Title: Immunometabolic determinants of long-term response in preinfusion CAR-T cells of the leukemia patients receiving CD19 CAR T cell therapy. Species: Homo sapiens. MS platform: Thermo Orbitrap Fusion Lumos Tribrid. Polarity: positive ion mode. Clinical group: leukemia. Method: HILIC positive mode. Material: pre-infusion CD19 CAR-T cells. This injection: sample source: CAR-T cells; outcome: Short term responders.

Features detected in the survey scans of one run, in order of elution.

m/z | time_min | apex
123.0804 | 12.76 | 5.9e5
162.9069 | 12.76 | 9.4e4
74.0964 | 12.76 | 7.6e5
131.1178 | 12.77 | 6.8e5
83.0603 | 12.80 | 6.8e5
74.0964 | 12.82 | 7.4e5
98.0712 | 12.84 | 8.8e5
178.2843 | 12.86 | 1.3e5
123.0553 | 12.87 | 8.1e5
282.2217 | 12.88 | 8.6e4
124.0523 | 12.89 | 9.3e5
98.0712 | 12.89 | 8.7e5
83.0603 | 12.91 | 7.4e5
118.0862 | 12.91 | 4.8e5
74.0964 | 12.92 | 8.2e5
115.0865 | 12.95 | 4.8e5
124.0523 | 12.96 | 9.0e5
140.0817 | 12.99 | 3.8e5
124.0523 | 13.01 | 8.9e5
123.0553 | 13.01 | 7.9e5
387.1994 | 13.01 | 9.7e4
149.0823 | 13.02 | 1.1e5
142.0975 | 13.02 | 1.1e5
136.0869 | 13.02 | 1.1e5
119.0815 | 13.02 | 1.0e5
403.1940 | 13.04 | 9.0e4
74.0964 | 13.05 | 8.9e5
124.0523 | 13.08 | 8.9e5
385.1836 | 13.09 | 1.0e5
98.0712 | 13.14 | 7.6e5
345.1522 | 13.17 | 8.6e4
74.0964 | 13.18 | 8.5e5
355.1739 | 13.20 | 9.2e4
166.0975 | 13.20 | 8.8e4
123.0804 | 13.21 | 8.1e5
323.1476 | 13.22 | 9.6e4
142.0975 | 13.25 | 9.3e4
113.1072 | 13.27 | 9.1e5
115.0865 | 13.28 | 5.4e5
124.0523 | 13.29 | 9.4e5
224.1281 | 13.30 | 1.0e5
136.0869 | 13.32 | 1.4e5
110.0712 | 13.33 | 4.1e5
122.0713 | 13.33 | 3.3e5
163.0978 | 13.33 | 1.9e5
140.0818 | 13.34 | 3.7e5
237.1122 | 13.38 | 8.2e4
137.0821 | 13.43 | 1.1e5
124.0523 | 13.46 | 8.7e5
178.2851 | 13.49 | 1.5e5
309.1694 | 13.49 | 1.1e5
101.0345 | 13.49 | 9.8e4
415.2115 | 13.51 | 9.3e4
313.1635 | 13.52 | 1.1e5
450.2697 | 13.52 | 8.5e4
112.0868 | 13.54 | 3.4e5
101.0345 | 13.54 | 1.4e5
128.1182 | 13.54 | 9.1e4
281.1379 | 13.55 | 9.2e4
337.1636 | 13.56 | 8.6e4
113.0709 | 13.57 | 8.3e5
96.0555 | 13.57 | 1.1e5
119.0815 | 13.57 | 9.6e4
101.0709 | 13.58 | 7.1e5
110.0712 | 13.58 | 5.1e5
140.0818 | 13.58 | 4.9e5
122.0713 | 13.58 | 4.6e5
163.0978 | 13.58 | 2.7e5
126.1025 | 13.58 | 2.5e5
190.1088 | 13.58 | 1.2e5
137.0821 | 13.58 | 1.2e5
86.0838 | 13.58 | 1.2e5
179.0928 | 13.58 | 1.1e5
138.1025 | 13.58 | 1.1e5
167.0927 | 13.58 | 1.0e5
192.1243 | 13.58 | 1.0e5
165.1133 | 13.58 | 9.7e4
84.0556 | 13.58 | 8.2e4
182.0925 | 13.59 | 8.5e4
124.0523 | 13.61 | 8.4e5
79.0416 | 13.62 | 8.4e4
97.0647 | 13.64 | 4.5e5
204.1382 | 13.64 | 9.3e4
343.1736 | 13.64 | 9.2e4
279.1589 | 13.64 | 8.3e4
390.2123 | 13.66 | 8.3e4
142.0974 | 13.67 | 8.1e4
124.0523 | 13.67 | 7.5e5
307.1902 | 13.69 | 8.3e4
199.1693 | 13.70 | 8.2e4
178.2837 | 13.71 | 1.5e5
399.1995 | 13.71 | 9.7e4
290.2690 | 13.72 | 9.6e4
353.2322 | 13.72 | 8.4e4
311.1477 | 13.73 | 8.6e4
96.0555 | 13.74 | 1.2e5
101.0345 | 13.74 | 9.4e4
339.1795 | 13.74 | 8.4e4
295.1533 | 13.76 | 9.2e4
113.1072 | 13.77 | 8.4e5
